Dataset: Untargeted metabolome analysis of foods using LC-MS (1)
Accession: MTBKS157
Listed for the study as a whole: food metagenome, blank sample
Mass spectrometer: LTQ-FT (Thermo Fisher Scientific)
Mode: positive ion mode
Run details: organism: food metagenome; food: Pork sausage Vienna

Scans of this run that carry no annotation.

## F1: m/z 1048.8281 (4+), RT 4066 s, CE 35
413.1980,2  472.5015,3  542.6012,3  673.3088,2  714.3951,3  894.5834,2  985.6477,2  997.2427,4  1020.6636,8  1107.3992,6  1109.2649,2  1131.0310,7  1132.3270,3  1169.0388,4  1199.8357,2  1203.5098,2  1205.8811,3  1211.3159,8  1238.3088,3  1315.9869,10  1316.6920,6  1372.3380,3  1672.4558,3  1783.8485,15  1818.5822,11  1885.7444,2  1936.1979,49  1944.9713,4  1949.3323,10  1961.7947,6  1962.8508,100  1965.8318,5  1968.8590,2  1983.9440,6  1991.2810,6  1998.9280,9

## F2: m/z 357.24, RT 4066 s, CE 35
157.0933,2  159.1276,1  163.0692,1  203.1205,2  213.1672,2  239.1080,2  255.0403,3  259.2569,3  263.0933,2  269.1481,1  281.2009,1  283.2095,1  285.0490,1  293.0977,2  310.2053,1  311.2456,2  321.3106,9  325.1880,5  328.1464,1  329.1859,1  339.2372,100  340.0505,2  342.2957,1  343.1031,3  348.6600,1

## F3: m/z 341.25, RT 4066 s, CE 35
109.0090,2  147.0005,2  149.1526,1  151.0898,3  165.0828,1  197.2292,1  201.1292,1  217.0899,2  219.1065,2  243.2003,1  247.2729,5  253.7146,1  265.2229,1  281.2482,2  291.2736,2  295.1705,2  297.1359,3  298.9289,1  305.3451,4  309.0931,3  323.2025,100  326.1874,2

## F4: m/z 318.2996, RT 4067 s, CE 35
178.9515,1  265.2005,2  269.8440,1  275.3197,2  283.2647,32  291.1710,1  301.2636,100  302.1694,3

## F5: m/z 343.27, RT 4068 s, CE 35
112.9117,2  184.8956,1  271.1798,1  279.1268,1  307.2602,1  311.1666,2  325.2299,100  326.2388,3

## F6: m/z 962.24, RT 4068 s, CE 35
529.1884,73  673.5568,48  769.0367,13  811.1057,18  848.9983,26  852.7603,15  871.6917,100  890.1713,47  904.7481,80  906.4898,21  907.9580,50  943.6252,17  944.4081,58  945.2653,35  957.6885,14  960.7351,26

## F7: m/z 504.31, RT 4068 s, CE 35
243.1702,12  266.7777,4  270.8991,4  291.3346,5  309.2746,18  326.9910,4  331.0249,7  334.0149,5  337.2758,3  340.0642,6  347.1415,6  351.1531,6  367.0287,11  368.8021,6  370.3882,3  395.6855,2  406.3622,15  419.3204,4  422.2878,5  423.2989,7  426.1634,8  428.8684,5  431.4129,12  441.3568,5  450.2228,30  454.4715,2  457.7588,6  459.2412,5  468.0514,31  469.1989,19  475.8877,6  486.0961,100  487.3659,12  490.1741,11  494.8860,2  495.8913,6

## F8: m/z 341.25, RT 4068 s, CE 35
106.9622,1  109.0238,2  135.0008,1  143.9935,1  164.9865,2  175.0778,2  177.2018,2  183.1754,1  188.1706,1  217.2024,3  219.1269,4  231.1817,4  235.2085,3  241.1875,1  245.0625,2  247.3111,5  249.0961,1  253.1085,3  254.9932,1  259.2599,2  281.0084,1  283.2682,5  287.1308,1  291.2491,3  295.2922,3  299.2201,1  305.3186,5  313.3815,5  323.3304,100  324.1425,1  325.0868,4  325.8761,1

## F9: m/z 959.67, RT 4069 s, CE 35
292.9045,29  532.1887,46  559.5372,24  591.5376,89  592.5705,64  616.4902,29  630.7173,54  638.1420,23  643.3771,77  680.6973,11  686.6263,15  746.5923,28  757.3947,100  828.4376,89  843.3776,14  893.4942,45  897.2922,29  919.0909,10  924.9855,32  941.1363,47  942.0607,46  944.0952,40  945.3796,31

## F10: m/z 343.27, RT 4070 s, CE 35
172.8446,1  247.2562,1  283.0536,1  292.7969,1  295.2443,1  308.2466,2  311.2766,1  312.3055,1  320.0488,1  325.2238,100  326.4058,3  328.2700,2  329.2226,2

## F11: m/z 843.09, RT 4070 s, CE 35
466.2994,28  524.0897,90  593.4592,29  597.7046,55  667.5656,38  695.2540,16  696.8677,39  711.2866,33  712.8119,62  741.3126,30  745.3304,19  796.5685,38  798.9361,100  806.8423,65  810.7341,12  824.3689,61  825.0081,7  828.3010,15

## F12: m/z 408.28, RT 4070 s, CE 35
141.0497,7  166.9781,5  177.0200,5  220.9754,7  236.9835,7  240.1641,6  243.0375,14  254.0468,8  255.2011,17  257.1400,5  279.7881,6  283.1046,11  284.8535,11  294.0873,6  295.3087,17  297.1064,6  300.2672,5  311.1672,5  317.1343,5  324.0957,6  333.9894,10  341.2137,8  355.0305,41  357.9658,16  359.3315,12  362.2557,7  362.9967,5  364.3965,5  373.2748,10  376.9104,12  378.8619,9  381.1557,14  390.2968,100  391.3967,77  393.0822,4  399.1327,19

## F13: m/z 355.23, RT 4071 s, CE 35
187.1492,1  193.2466,2  201.0190,2  239.0300,2  253.2242,1  254.9906,1  260.2065,1  265.2479,2  270.7547,1  276.8621,1  291.0917,1  295.0696,3  309.1214,8  310.3619,3  314.0948,6  319.2646,8  323.2647,4  326.8442,2  328.1983,3  337.2206,100  340.1224,9  341.1164,1

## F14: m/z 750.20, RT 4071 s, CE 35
300.2775,10  353.1901,47  450.2147,20  507.4329,79  585.2266,20  595.4127,68  624.1265,19  652.2679,16  665.5599,19  675.2178,27  706.7903,35  713.5670,28  721.5773,100  731.3934,15

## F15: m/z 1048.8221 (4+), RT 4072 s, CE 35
582.6190,9  763.4650,9  783.5502,13  872.1790,12  915.4056,24  985.6627,19  997.1473,37  1020.8098,30  1107.6033,65  1131.3260,65  1132.5261,10  1163.5687,7  1169.1207,22  1205.8999,10  1237.9441,23  1315.9421,26  1316.6865,20  1475.2792,10  1530.9049,20  1603.8473,15  1857.8147,8  1865.3441,32  1871.5255,43  1882.7909,100  1887.8307,24  1895.5377,10  1899.9965,10  1903.6293,9  1912.4025,10  1946.8754,16  1966.8258,10  1974.8534,28  1975.4879,19  1986.5730,22  1998.0853,66  1999.2032,10

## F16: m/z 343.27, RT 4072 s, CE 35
151.0002,1  240.2480,2  283.1773,1  307.3025,4  311.1719,3  315.0855,2  325.3003,100  334.7245,1

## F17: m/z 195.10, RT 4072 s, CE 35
106.9254,1  135.0350,2  139.0552,2  154.0865,2  162.9809,100  167.0512,7  176.9960,2  180.0869,1

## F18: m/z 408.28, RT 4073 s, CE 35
155.0691,3  179.0262,5  180.8516,3  191.1592,7  237.1801,5  240.1423,5  243.2095,4  265.0966,7  266.0362,4  283.3433,13  284.1408,7  306.1148,5  311.1199,58  311.7875,4  318.2534,4  319.3504,10  323.0756,4  324.0815,16  328.7244,5  346.3942,3  350.9915,16  354.3932,6  355.0673,6  359.3251,12  362.1717,21  363.4180,12  365.0807,8  367.3161,5  372.1147,5  376.2394,16  377.1343,14  381.3922,17  390.1635,100  391.1194,91  391.7215,14  393.0572,5

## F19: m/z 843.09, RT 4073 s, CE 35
536.3622,23  620.6777,35  666.2928,15  680.2894,100  682.5842,10  696.4609,38  710.5590,46  725.3444,42  770.1919,11  783.4536,18  788.5547,30  794.4512,18  816.0944,48  824.5273,36  828.0652,27  835.1075,48

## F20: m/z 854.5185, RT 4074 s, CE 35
494.4751,8  551.8204,14  554.3047,13  590.1855,12  712.9099,16  733.2098,14  736.6427,17  737.7668,17  756.5070,100  772.5305,17  774.4265,38  793.8191,5  799.9202,6  807.6638,6  810.4173,4  818.1661,24  836.3648,13

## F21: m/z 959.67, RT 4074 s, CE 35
363.0961,19  475.7310,28  511.5083,18  604.8272,12  694.0233,6  710.9866,4  819.6745,100  821.2538,19  829.4952,14  888.7435,11  899.8762,22  911.2132,14  912.9449,3  918.6260,55  933.9721,62  940.6197,14

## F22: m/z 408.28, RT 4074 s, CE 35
123.1529,6  137.1029,3  191.1723,15  194.9317,9  197.0450,3  208.2293,3  255.3103,8  258.2811,3  279.1353,2  287.0566,7  293.2892,14  311.2938,61  314.0111,2  315.2968,8  327.2478,3  331.7936,7  332.4050,9  333.1859,7  337.0941,17  341.4232,6  344.2155,7  346.2313,3  348.2430,3  352.1042,3  355.4141,3  359.3324,9  362.2714,4  363.1888,7  364.1402,3  373.2184,17  377.2185,23  378.2723,3  390.3789,30  391.3541,100  392.9247,7  394.3447,2

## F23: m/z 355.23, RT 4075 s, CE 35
113.0212,1  131.0213,4  147.1885,1  151.1149,1  201.2533,2  211.9804,2  215.1942,1  225.0991,5  231.1082,2  239.0921,1  241.1317,1  255.1736,5  257.1264,1  261.1538,1  267.1566,1  277.2658,1  280.0550,2  281.2578,4  291.3060,2  295.0950,2  309.1292,6  311.3593,3  312.9149,6  313.9143,28  319.1525,4  322.7484,4  323.3551,6  327.1190,12  328.0916,4  331.2545,3  334.3599,2  337.1823,100  338.0915,3  339.7614,3  341.0126,2  345.8312,1

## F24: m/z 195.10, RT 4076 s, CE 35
107.0127,2  134.9488,3  137.9312,1  138.9812,1  154.0095,3  162.9342,100  167.0410,7  176.9508,2

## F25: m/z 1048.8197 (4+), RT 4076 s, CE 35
985.7759,21  986.5122,10  996.9103,34  1007.7123,14  1020.8599,34  1023.0454,10  1131.1575,49  1132.0122,14  1138.0341,25  1168.6440,9  1169.2867,12  1203.7738,9  1211.2732,15  1238.2310,31  1312.0962,12  1316.0643,23  1372.5862,52  1437.8789,11  1494.8293,26  1806.7106,11  1862.5603,26  1873.9772,9  1888.7169,29  1897.5641,88  1904.4757,24  1913.5300,25  1924.4529,54  1929.1105,24  1933.5554,74  1943.3846,33  1950.3285,17  1965.7600,37  1971.5062,100  1974.4872,15  1988.2074,38  1998.4198,55

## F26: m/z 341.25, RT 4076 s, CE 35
109.0603,1  120.9711,1  146.9306,1  157.0317,4  158.8821,2  163.0759,1  183.1613,1  186.9246,2  191.1173,2  203.2426,1  218.9568,6  226.8326,3  231.2511,2  245.2411,4  247.3051,8  253.0106,1  281.0951,3  295.2540,1  299.3233,1  300.2523,4  305.2769,6  309.2222,3  312.2060,1  313.1236,1  322.1647,1  323.2591,100  326.2861,3

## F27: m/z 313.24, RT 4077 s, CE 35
170.9430,2  228.1846,1  252.9758,1  267.0858,2  271.2381,3  277.3028,10  281.2303,1  285.2281,2  294.6968,6  295.3097,100

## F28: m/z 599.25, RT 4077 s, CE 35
248.2883,1  286.2302,3  317.1762,2  350.3707,1  369.3153,1  385.1381,2  402.2542,4  403.3438,6  406.4619,1  428.2799,1  464.4365,2  476.2752,3  496.3558,2  501.4341,1  514.3129,1  521.4350,2  525.5311,2  527.2713,2  537.2866,5  538.4725,7  539.4965,3  540.4095,2  555.3660,6  557.4061,3  563.2546,9  567.2750,2  571.3663,2  581.2867,100  582.1523,4  584.3985,3

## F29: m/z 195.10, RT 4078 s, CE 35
135.0923,2  138.0858,1  139.0640,2  154.1197,2  162.9811,100  167.0503,7  177.0997,1  180.0031,1

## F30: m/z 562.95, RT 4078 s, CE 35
180.8142,15  262.9034,15  277.3150,13  304.3588,48  313.1606,28  330.3118,12  349.2063,18  368.1337,12  368.7911,17  395.2929,29  397.3480,12  399.0867,25  409.4909,26  423.7999,34  430.7504,43  440.1088,21  449.2451,29  451.5192,14  475.1683,66  476.1609,21  483.5248,20  486.4120,77  496.2737,37  498.0352,25  513.4556,12  516.2455,13  517.1226,13  526.2338,44  526.8947,95  534.4034,46  544.3751,100  545.3452,88  546.3662,12  548.8348,18  553.5119,17  555.8506,30

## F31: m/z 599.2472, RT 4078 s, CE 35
201.2066,5  284.9488,3  312.2957,4  313.1085,2  338.3525,3  342.1222,11  359.4158,3  384.3961,6  402.3164,1  403.3748,15  409.3677,4  432.0846,2  449.7003,2  463.3542,4  465.4647,5  477.2985,5  509.4907,4  520.4267,2  527.3430,5  537.3061,16  539.4699,4  549.4719,6  555.3262,2  557.1462,17  581.3543,100  582.0535,5  584.6707,8

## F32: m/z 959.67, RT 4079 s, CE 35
414.2874,19  524.6361,8  669.3642,10  804.0576,18  815.8548,25  826.7603,14  874.4019,100  902.4904,76  927.0280,78  941.2332,61  942.5655,26

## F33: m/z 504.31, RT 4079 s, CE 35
190.1417,9  349.1219,6  372.2321,40  404.3743,26  416.3783,19  458.2039,9  474.0602,31  486.2564,100  487.3651,39

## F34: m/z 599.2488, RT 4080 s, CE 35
251.0139,2  305.2521,1  359.1823,3  384.1324,2  385.3594,2  387.3782,1  402.2751,9  403.2825,15  417.4069,2  428.1041,2  431.2926,2  452.2261,4  476.2440,1  491.3932,3  492.7587,1  502.1809,2  509.5490,2  517.5345,1  520.4208,1  521.2546,1  525.5165,1  537.5100,7  538.2333,11  539.4207,6  540.2773,1  545.3321,1  555.2069,6  556.2165,3  557.4691,3  563.2948,7  564.1822,2  566.2213,2  567.1639,1  571.1991,1  581.3666,100  582.4689,6

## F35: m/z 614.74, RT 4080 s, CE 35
195.1951,8  212.1938,10  300.2463,9  331.3224,9  360.2555,11  379.2184,8  388.2877,10  395.2916,11  402.2094,19  404.1373,19  420.2716,20  430.9930,9  433.2607,15  442.9821,8  445.3597,14  448.9507,11  450.4089,8  461.0090,16  480.1044,13  501.0263,17  519.2973,12  521.4798,7  529.0576,7  538.1370,18  540.9926,18  555.5123,22  568.2811,15  570.4293,10  571.4170,14  576.7416,16  578.5703,18  582.1514,11  583.4709,52  587.3712,7  596.4184,100  597.2357,96

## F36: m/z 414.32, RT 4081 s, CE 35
137.0649,17  144.0019,13  189.1544,13  193.0227,46  211.1727,73  217.2509,37  235.2877,14  239.0758,11  241.1112,19  242.9959,9  245.1413,18  253.1422,19  285.0950,31  287.1801,19  291.2346,8  301.1503,19  310.0549,9  316.8328,18  322.8315,14  329.1790,11  344.2762,10  353.3573,10  354.0662,17  354.9815,36  365.8321,9  368.1531,22  369.3479,9  378.6681,23  379.2689,16  381.1543,29  383.4466,16  384.4146,10  396.2674,100  397.1564,37  399.2743,45  400.3889,13

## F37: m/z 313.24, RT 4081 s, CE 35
271.0890,1  277.2993,8  295.2319,100

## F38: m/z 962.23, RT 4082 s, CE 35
379.1113,37  536.3160,19  539.5876,21  705.4476,11  712.6984,16  721.6995,72  730.4771,27  743.3814,13  744.0377,29  758.6450,19  816.3660,9  818.5590,32  831.3630,9  832.2660,71  887.6558,51  915.7237,41  916.9504,83  919.4824,12  920.8273,100  925.8390,24  938.8337,39  944.2381,39

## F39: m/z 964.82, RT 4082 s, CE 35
318.0981,9  415.1827,12  706.1667,19  732.6505,12  757.6050,25  766.3432,58  767.5903,58  866.1442,24  878.6811,24  886.5684,34  906.8940,48  916.4716,10  917.0798,11  918.1711,54  923.4375,55  928.2811,17  929.0844,14  931.7192,100  946.1943,51

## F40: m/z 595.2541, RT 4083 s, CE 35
206.1644,3  239.2702,2  257.0037,3  269.1076,4  281.1400,4  283.2473,10  297.1451,9  299.2421,3  304.2172,1  309.3217,3  311.1721,8  335.2469,2  364.4370,1  401.2027,2  403.2278,4  404.2982,2  414.3408,1  416.2505,19  433.2164,3  460.2291,16  462.2742,3  465.2001,2  487.4111,1  533.2155,1  548.3241,3  549.4312,3  551.3456,13  554.3419,2  567.3677,100  568.3350,5  572.4678,3  577.3179,37  578.2104,3  581.6109,2  586.1557,3  586.8395,2
